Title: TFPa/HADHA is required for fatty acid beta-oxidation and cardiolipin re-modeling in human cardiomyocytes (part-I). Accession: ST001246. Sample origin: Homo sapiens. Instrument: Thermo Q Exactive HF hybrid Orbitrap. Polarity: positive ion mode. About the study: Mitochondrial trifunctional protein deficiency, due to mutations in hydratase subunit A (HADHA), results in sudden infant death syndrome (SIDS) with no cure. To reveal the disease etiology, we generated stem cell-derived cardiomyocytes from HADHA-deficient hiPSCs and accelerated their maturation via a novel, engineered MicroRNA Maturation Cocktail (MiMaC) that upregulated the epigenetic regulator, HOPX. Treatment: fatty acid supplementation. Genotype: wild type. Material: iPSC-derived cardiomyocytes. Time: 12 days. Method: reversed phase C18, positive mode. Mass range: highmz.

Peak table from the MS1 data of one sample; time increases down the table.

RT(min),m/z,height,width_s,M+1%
8.99,1631.3809,4.9e4,7,-
8.99,1663.8333,4.8e4,4,-
8.99,1662.8552,4.7e4,2,-
8.99,1677.8309,3.8e4,6,81
8.99,1542.4443,1.4e5,5,-
8.99,1572.4266,8.2e4,5,-
8.99,1618.8794,7.4e4,4,-
8.99,1554.9044,7.3e4,6,106
8.99,1534.4094,7.2e4,5,92
8.99,1566.3991,5.0e4,6,77
8.99,1746.8065,4.0e4,4,-
8.99,1568.4126,5.6e4,4,62
8.99,1598.8858,4.7e4,6,-
8.99,1733.7911,4.1e4,5,91
8.99,1635.3532,4.0e4,3,60
8.99,1704.3117,4.0e4,5,115
8.99,1497.4546,3.9e4,5,-
9.00,1599.9009,2.5e5,6,134
9.00,1558.9156,2.5e5,6,-
9.00,1528.9342,2.4e5,6,172
9.00,1530.9453,2.3e5,5,-
9.00,1559.4157,1.9e5,5,39
9.00,1531.4508,1.9e5,5,59
9.00,1520.4610,1.7e5,5,58
9.00,1658.8623,1.7e5,7,92
9.00,1480.0116,1.5e5,4,-
9.00,1588.8916,1.4e5,7,-
9.00,1587.3938,1.2e5,6,-
9.00,1535.9244,1.1e5,6,95
9.00,1717.8172,1.1e5,6,-
9.00,1614.8802,9.5e4,7,110
9.00,1533.9066,9.4e4,5,71
9.00,1591.4417,9.0e4,3,93
9.00,1527.4306,8.8e4,4,59
9.00,1603.8982,8.7e4,4,-
9.00,1690.8026,7.0e4,8,116
9.00,1577.3992,6.8e4,4,-
9.00,1629.3795,6.7e4,4,101
9.00,1595.8789,6.6e4,7,96
9.00,1551.8896,6.6e4,5,-
9.00,1584.3824,6.5e4,6,134
9.00,1585.9047,6.3e4,6,-
9.00,1647.3510,6.0e4,6,63
9.00,1538.9308,5.4e4,4,-
9.00,1625.8374,5.3e4,7,-
9.00,1627.3706,5.2e4,4,48
9.00,1591.8759,5.2e4,2,-
9.00,1627.9129,5.1e4,5,-
9.00,1563.0984,5.0e4,5,81
9.00,1699.8299,4.9e4,8,-
9.00,1688.8364,4.7e4,4,-
9.00,1643.8818,4.7e4,8,100
9.00,1570.9015,4.7e4,3,-
9.00,1597.3845,4.5e4,6,-
9.00,1654.8379,4.5e4,4,-
9.00,1668.8777,4.4e4,1,-
9.00,1615.3627,4.4e4,6,235
9.00,1706.8165,4.4e4,5,-
9.00,1539.4272,4.3e4,5,-
9.00,1656.3487,4.1e4,6,163
9.00,1622.8508,3.8e4,5,-
9.00,1666.8265,3.8e4,5,-
9.00,1661.3428,3.7e4,6,190
9.00,1601.4025,8.6e4,5,71
9.00,1645.8552,6.2e4,6,125
9.00,1662.8725,5.9e4,4,-
9.00,1621.8765,4.9e4,1,-
9.00,1777.7699,4.8e4,2,82
9.00,1751.7608,4.7e4,7,-
9.01,1590.4290,6.5e4,3,-
9.01,1619.3745,3.7e4,3,-
9.01,1531.9578,1.5e5,4,-
9.01,1571.4240,7.7e4,3,122
9.01,1600.3998,7.3e4,6,-
9.01,1630.8744,6.4e4,6,-
9.01,1674.8274,5.8e4,7,107
9.01,1597.8869,5.5e4,6,-
9.01,1749.7582,4.7e4,9,-
9.01,1653.8310,4.5e4,6,-
9.01,1660.3582,4.4e4,4,-
9.01,1717.3138,4.3e4,4,-
9.01,1743.8207,3.7e4,6,-
9.01,1689.3366,3.7e4,4,-
9.02,1460.9658,5.5e4,6,-
9.02,1651.8352,4.9e4,4,-
9.02,1700.8396,4.4e4,3,-
9.02,1714.8051,3.7e4,5,-
9.02,1689.7997,6.2e4,8,-
9.02,1532.9521,3.9e4,2,-
9.03,1601.9053,2.6e5,7,-
9.03,1657.8578,1.4e5,7,-
9.03,1660.8622,1.2e5,9,-
9.03,1719.8156,5.9e4,8,83
9.03,1685.8880,5.4e4,2,-
9.03,1655.8428,5.1e4,6,-
9.03,1642.8771,4.8e4,3,-
9.03,1709.7974,3.9e4,4,76
9.03,1539.9320,6.4e4,6,-
9.04,1456.0088,7.1e4,4,41
9.04,1715.8141,7.0e4,8,124
9.04,1437.9804,7.0e4,3,88
9.04,1459.9628,5.5e4,4,-
9.04,1777.7779,5.4e4,6,-
9.04,1658.3576,4.7e4,4,112
9.04,1750.7580,4.1e4,9,-
9.04,1695.8176,3.9e4,6,-
9.04,1773.7722,4.1e4,5,127
9.04,1747.7615,4.0e4,5,70
9.11,1547.9861,1.1e5,6,33
9.12,1742.8340,3.8e4,12,108
9.12,1496.0347,1.4e5,4,-
9.12,1584.4248,3.9e4,3,-
9.13,1421.9463,1.6e5,9,93
9.13,1417.9951,1.4e5,9,-
9.13,1465.9133,6.7e4,5,95
9.13,1444.9302,6.1e4,5,-
9.13,1758.7960,3.7e4,3,-
9.15,1567.9632,1.6e5,6,96
9.15,1418.9984,6.9e4,6,-
9.15,1625.9242,6.6e4,5,145
9.15,1677.8352,4.4e4,5,-
9.15,1669.8038,3.9e4,4,-
9.15,1667.7849,3.7e4,3,-
9.15,1492.9280,3.1e5,4,-
9.15,1549.8829,1.3e5,4,111
9.15,1555.4585,7.5e4,2,51
9.15,1575.3901,6.5e4,6,-
9.15,1607.8383,6.2e4,4,104
9.15,1683.8788,5.4e4,7,135
9.15,1533.9705,4.3e4,3,-
9.15,1744.8409,4.1e4,6,-
9.16,1546.9854,2.3e5,6,-
9.16,1625.9052,5.7e4,3,-
9.16,1614.8978,5.5e4,5,-
9.16,1533.8829,5.0e4,3,-
9.16,1678.8404,4.1e4,4,-
9.16,1650.8326,3.7e4,3,-
9.17,1470.9434,4.0e5,3,-
9.17,1491.9323,3.7e5,8,-
9.17,1481.4364,6.4e4,4,120
9.17,1631.3819,4.9e4,4,87
9.17,1676.8396,4.6e4,5,-
9.17,1752.7694,4.3e4,3,88
9.17,1741.8350,3.9e4,7,-
9.17,1665.3362,3.9e4,4,-
9.17,1463.9255,3.7e4,4,-
9.17,1446.0215,2.5e5,7,-
9.17,1399.9646,2.0e5,9,80
9.17,1416.9909,1.9e5,10,-
9.17,1530.4438,1.6e5,4,-
9.17,1543.4494,1.0e5,4,66
9.17,1559.4186,1.0e5,4,111
9.17,1693.8104,8.6e4,5,66
9.17,1470.4414,6.4e4,4,64
9.17,1550.0024,5.7e4,4,108
9.17,1635.3602,4.9e4,7,-
9.17,1663.8486,4.3e4,4,128
9.17,1641.8850,4.1e4,5,-
9.17,1677.3451,3.9e4,2,73
9.17,1646.8591,3.8e4,5,126
9.17,1661.3579,3.7e4,2,-
9.18,1482.9501,1.5e5,6,133
9.18,1634.8591,1.3e5,5,-
9.18,1522.0501,1.1e5,5,-
9.18,1589.4028,8.4e4,4,103
9.18,1429.9918,7.1e4,6,-
9.18,1572.9128,7.0e4,6,-
9.18,1492.4351,6.9e4,6,-
9.18,1546.4073,6.6e4,7,-
9.18,1534.3987,6.0e4,5,181
9.18,1563.3910,5.9e4,3,140
9.18,1618.3817,5.7e4,5,-
9.18,1585.4272,5.6e4,5,-
9.18,1611.8461,5.5e4,4,71
9.18,1602.4090,5.1e4,4,-
9.18,1514.4309,4.4e4,9,-
9.18,1593.3785,4.3e4,4,166
9.18,1586.3910,4.2e4,5,-
9.18,1511.4190,3.9e4,4,-
9.18,1629.8569,3.8e4,2,-
9.18,1605.8797,8.4e4,6,74
9.18,1532.9625,7.6e4,4,-
9.18,1590.8852,7.4e4,6,-
9.18,1644.8856,4.7e4,3,-
9.18,1648.3553,3.8e4,4,-
9.19,1505.4405,2.1e5,6,103
9.19,1565.8959,7.1e4,6,-
9.19,1552.4001,6.2e4,4,-
9.19,1503.4312,5.3e4,4,-
9.19,1574.3926,5.0e4,4,-
9.19,1636.3631,4.4e4,3,228
9.19,1519.4472,3.8e5,8,-
9.19,1494.4445,2.0e5,5,110
9.19,1635.8583,1.3e5,13,78
9.19,1576.3974,1.3e5,5,288
9.19,1578.4052,1.1e5,9,166
9.19,1522.4061,6.2e4,2,-
9.19,1582.8875,4.4e4,3,-
9.19,1566.4085,4.4e4,9,-
9.20,1525.4263,8.7e4,6,-
9.20,1569.8811,8.7e4,8,80
9.20,1607.3844,6.3e4,4,-
9.20,1570.4063,4.1e4,4,-
9.20,1720.8282,3.9e4,2,-
9.21,1527.9209,7.5e4,10,-
9.21,1547.4190,2.9e5,6,-
9.21,1547.9172,2.4e5,6,72
9.21,1484.9630,1.4e5,6,-
9.21,1474.1928,1.4e5,3,-
9.21,1516.4406,1.1e5,9,-
9.21,1585.9196,1.0e5,7,-
9.21,1486.4671,9.2e4,5,-
9.21,1527.4277,8.6e4,6,-
9.21,1503.9238,8.5e4,5,206
9.21,1549.4265,8.0e4,4,-
9.21,1533.9047,7.8e4,5,-
9.21,1491.4385,7.6e4,4,-
9.21,1595.8827,7.2e4,3,-
9.21,1566.8922,6.6e4,5,-
9.21,1553.3963,5.2e4,4,131
9.21,1583.8841,4.5e4,6,-
9.21,1585.3901,4.3e4,5,-
9.21,1301.9174,4.1e4,5,-
9.22,1513.4305,9.4e4,3,-
9.22,1529.0262,7.5e4,5,48
9.22,1486.9697,6.3e4,2,-
9.22,1512.4304,1.1e5,4,254
9.22,1535.9191,1.0e5,12,-
9.22,1524.4181,9.1e4,4,-
9.22,1571.8885,7.2e4,6,140
9.22,1555.4119,6.2e4,3,117
9.22,1594.9102,5.5e4,2,-
9.22,1472.4593,4.6e4,6,-
9.23,1577.9028,3.1e5,11,-
9.23,1539.0970,2.6e5,4,106
9.23,1452.2053,2.0e5,6,87
9.23,1546.9232,1.3e5,5,-
9.23,1545.0542,1.2e5,4,86
9.23,1433.9779,1.2e5,4,83
9.23,1482.4518,1.1e5,7,-
9.23,1565.4113,8.1e4,3,-
9.23,1300.9170,6.3e4,3,-
9.23,1447.0201,6.2e4,4,-
9.23,1545.4168,6.2e4,4,-
9.24,1575.8989,4.0e5,10,-
9.24,1511.9208,3.0e5,5,97
9.24,1548.4220,2.1e5,6,-
9.24,1504.9273,2.0e5,6,-
9.24,1468.8049,1.9e5,2,-
9.24,1469.2358,1.9e5,5,87
9.24,1515.4345,1.9e5,5,-
9.24,1452.7848,1.7e5,3,-
9.24,1553.1155,1.7e5,5,99
9.24,1473.7587,1.5e5,3,86
9.24,1485.4687,1.5e5,6,94
9.24,1493.4445,1.3e5,9,-
9.24,1558.4179,1.1e5,3,-
9.24,1788.2373,1.1e5,3,102
9.24,1523.0647,9.7e4,3,55
9.24,1556.9231,8.9e4,5,-
9.24,1490.4478,4.3e4,3,-
9.25,1579.9073,1.5e5,11,52
9.26,1586.9225,8.3e4,5,-
9.26,1567.4122,5.4e4,5,-
9.26,1560.9302,2.2e5,9,-
9.26,1517.4440,1.5e5,12,-
9.26,1638.8746,8.4e4,10,-
9.26,1511.4760,7.4e4,7,-
9.26,1565.1100,7.0e4,6,103
9.26,1499.4672,6.9e4,4,-
9.26,1526.4313,6.3e4,10,-
9.27,1575.4029,6.0e4,1,-
9.28,1591.8833,8.4e4,5,-
9.28,1593.9056,5.3e4,3,-
9.28,1634.8588,1.2e5,7,-
9.28,1596.8944,8.7e4,11,-
9.28,1536.4252,8.5e4,3,88
9.28,1557.4172,7.2e4,5,118
9.28,1502.4381,5.1e4,2,-
9.28,1540.4381,4.2e4,6,-
9.28,1579.1275,3.9e4,4,-
9.29,1530.9491,2.8e5,8,141
9.29,1590.4084,1.3e5,6,106
9.29,1528.4427,1.2e5,6,94
9.29,1616.9040,9.8e4,6,-
9.29,1748.3609,9.0e4,2,151
9.29,1644.8945,6.8e4,7,65
9.29,1581.9141,6.4e4,4,-
9.29,1569.4163,6.2e4,5,84
9.29,1549.9165,5.9e4,4,-
9.29,1604.4082,5.9e4,2,-
9.29,1657.8565,5.0e4,6,-
9.29,1653.8478,4.9e4,5,-
9.29,1491.4483,3.8e4,3,-
9.29,1521.4647,3.1e5,7,-
9.29,1559.9255,1.5e5,8,133
9.29,1561.9329,1.4e5,7,-
9.29,1534.9647,7.1e4,5,-
9.29,1613.8679,4.1e4,4,-
9.29,1567.9233,4.0e4,6,-
9.29,1669.8859,3.9e4,3,-
9.29,1572.4193,3.8e4,5,149
9.30,1588.9041,1.0e5,6,108
9.30,1647.8673,6.4e4,5,102
9.30,1606.3782,5.6e4,4,99
9.30,1542.4481,5.4e4,2,72
9.30,1587.9298,5.1e4,6,-
9.30,1665.4579,5.0e4,2,137
9.30,1607.8965,4.8e4,2,-
9.31,1532.4544,3.0e5,7,-
9.31,1522.4766,2.9e5,7,47
9.31,1532.9603,2.4e5,8,96
9.31,1561.4322,1.8e5,7,38
9.31,1537.9389,1.5e5,6,89
9.31,1545.4641,1.3e5,6,-
9.31,1619.8869,1.0e5,4,-
9.31,1595.8950,8.7e4,5,-
9.31,1586.4005,7.9e4,3,70
9.31,1536.4244,7.5e4,2,102
9.31,1620.3897,6.6e4,5,45
9.31,1599.4078,6.1e4,3,120
9.31,1568.4161,5.9e4,2,-
9.31,1639.8803,5.3e4,3,-
9.31,1568.9174,4.7e4,5,-
9.31,1689.3500,3.8e4,6,-
9.31,1612.4069,3.8e4,4,-
9.32,1617.8915,9.4e4,6,-
9.32,1591.4149,9.3e4,6,62
9.32,1605.9199,8.7e4,7,-
9.32,1637.8694,8.6e4,12,-
9.32,1539.4364,5.6e4,5,192
9.32,1690.8556,4.3e4,7,-
9.32,1624.8725,3.7e4,4,-
9.32,1573.9396,1.4e5,5,-
9.32,1662.8775,1.3e5,7,-
9.32,1719.8348,1.1e5,7,82
9.32,1602.4165,8.0e4,6,136
9.32,1621.8984,5.5e4,6,-
9.32,1562.9377,5.4e4,3,-
9.32,1636.3640,5.1e4,3,-
9.32,1571.4231,4.3e4,3,-
9.32,1524.4213,4.3e4,1,-
9.32,1608.9038,3.8e4,3,-
9.33,1533.4661,2.4e5,8,97
9.33,1544.4597,1.8e5,5,-
9.33,1687.8870,5.1e4,2,-
9.33,1746.8430,4.3e4,1,-
9.33,1610.8819,3.7e4,6,-
9.33,1540.9481,6.8e4,6,-
9.33,1649.8626,4.2e4,4,77
9.33,1642.9167,4.1e4,4,-
9.33,1611.9354,3.8e4,4,128
9.33,1639.8779,3.7e4,9,107
9.33,1686.8958,6.9e4,11,89
9.33,1618.3860,6.3e4,7,210
9.33,1620.8955,6.2e4,7,-
9.33,1541.4437,5.5e4,6,-
9.33,1649.3698,4.9e4,5,73
9.33,1623.9057,3.9e4,3,-
9.34,1601.9152,3.0e5,7,116
9.34,1534.4752,1.5e5,5,37
9.34,1659.8724,1.3e5,7,131
9.34,1573.4368,1.2e5,6,100
9.34,1574.9372,8.5e4,4,-
9.34,1721.8339,7.2e4,7,71
9.34,1632.3968,7.1e4,3,75
9.34,1717.8294,7.0e4,7,110
9.34,1643.8848,6.8e4,7,-
9.34,1632.8929,5.9e4,5,-
9.34,1664.8798,5.5e4,2,-
9.34,1691.8196,5.5e4,4,89
9.34,1606.9071,5.4e4,4,-
9.34,1661.3778,5.3e4,4,-
9.34,1623.8853,5.1e4,3,-
9.34,1559.4210,5.0e4,4,-
9.34,1677.8413,4.8e4,5,106
9.34,1616.4146,4.8e4,3,50
9.34,1744.8525,4.7e4,8,-
9.34,1779.7924,4.5e4,8,90
9.34,1776.7905,4.5e4,7,133
9.34,1749.7788,4.0e4,4,84
9.34,1580.4182,4.0e4,1,92
9.34,1727.8459,4.0e4,2,-
9.34,1680.8479,3.9e4,4,-
9.34,1649.8787,3.7e4,3,87
9.34,1645.9025,5.6e4,4,-
9.34,1629.3808,4.2e4,2,101
9.34,1753.7735,3.7e4,4,-
9.34,1695.8199,5.4e4,7,-
9.34,1641.9099,5.1e4,5,-
9.34,1654.8507,4.4e4,5,117
9.34,1698.8357,4.3e4,7,63
9.34,1670.8928,4.2e4,3,-
9.35,1546.9759,1.4e5,5,-
9.35,1534.9774,6.8e4,3,59
9.35,1664.8939,5.3e4,4,67
9.35,1775.7872,4.8e4,6,-
9.35,1592.9050,4.1e4,2,-
9.35,1704.8627,3.9e4,2,-
9.35,1751.7692,3.8e4,6,-
